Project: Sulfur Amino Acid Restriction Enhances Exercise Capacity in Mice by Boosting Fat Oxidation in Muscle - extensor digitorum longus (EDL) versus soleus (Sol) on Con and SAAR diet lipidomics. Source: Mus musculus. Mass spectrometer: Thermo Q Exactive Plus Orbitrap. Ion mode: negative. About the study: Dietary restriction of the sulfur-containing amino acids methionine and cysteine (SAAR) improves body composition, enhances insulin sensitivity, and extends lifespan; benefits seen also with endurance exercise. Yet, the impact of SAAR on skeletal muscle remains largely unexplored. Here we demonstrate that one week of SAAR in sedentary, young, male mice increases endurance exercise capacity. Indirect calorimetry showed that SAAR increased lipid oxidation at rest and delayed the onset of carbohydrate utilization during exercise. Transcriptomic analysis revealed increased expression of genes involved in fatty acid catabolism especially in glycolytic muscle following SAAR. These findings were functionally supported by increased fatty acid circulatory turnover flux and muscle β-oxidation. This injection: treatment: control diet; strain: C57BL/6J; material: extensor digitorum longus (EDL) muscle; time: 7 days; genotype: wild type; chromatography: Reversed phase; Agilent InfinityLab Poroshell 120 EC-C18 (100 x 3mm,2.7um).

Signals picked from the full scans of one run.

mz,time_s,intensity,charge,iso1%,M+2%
768.673,946,1.7e5,-,-,-
880.648,946,1.5e5,-,-,-
761.592,946,1.4e5,-,-,-
731.609,946,1.4e5,-,-,-
468.282,946,1.3e5,-,-,-
808.704,946,1.3e5,-,-,-
758.618,946,1.3e5,-,-,-
725.620,948,8.8e5,-,-,-
916.627,948,1.8e5,1,59,-
958.629,948,1.6e5,-,-,-
746.509,950,3.1e5,1,47,-
553.447,950,1.8e5,-,-,-
831.557,950,1.0e5,-,-,-
741.321,952,7.6e5,1,32,-
743.529,952,6.8e5,1,39,13
887.657,952,4.3e5,1,58,-
745.707,952,2.5e5,1,65,-
742.536,952,2.1e5,-,-,-
597.584,952,1.6e5,-,-,-
505.499,952,1.5e5,-,-,-
819.789,952,1.1e5,-,-,-
745.505,952,1.1e5,-,-,-
719.486,952,1.0e5,-,-,-
773.536,952,9.6e4,-,-,-
824.663,953,5.8e5,1,68,-
723.537,953,5.3e5,1,47,-
714.302,953,4.8e5,1,30,33
702.496,953,4.7e5,1,52,-
594.547,953,3.5e5,-,-,-
578.553,953,3.1e5,1,39,-
602.530,953,3.1e5,-,-,-
813.539,953,2.8e5,1,47,-
563.552,953,2.8e5,1,34,37
609.560,953,2.5e5,1,42,-
685.506,953,2.4e5,1,44,-
975.715,953,1.4e5,-,-,-
755.551,953,1.2e5,-,-,-
677.549,953,1.1e5,-,-,-
887.694,953,9.9e4,-,-,-
213.186,953,8.6e4,-,-,-
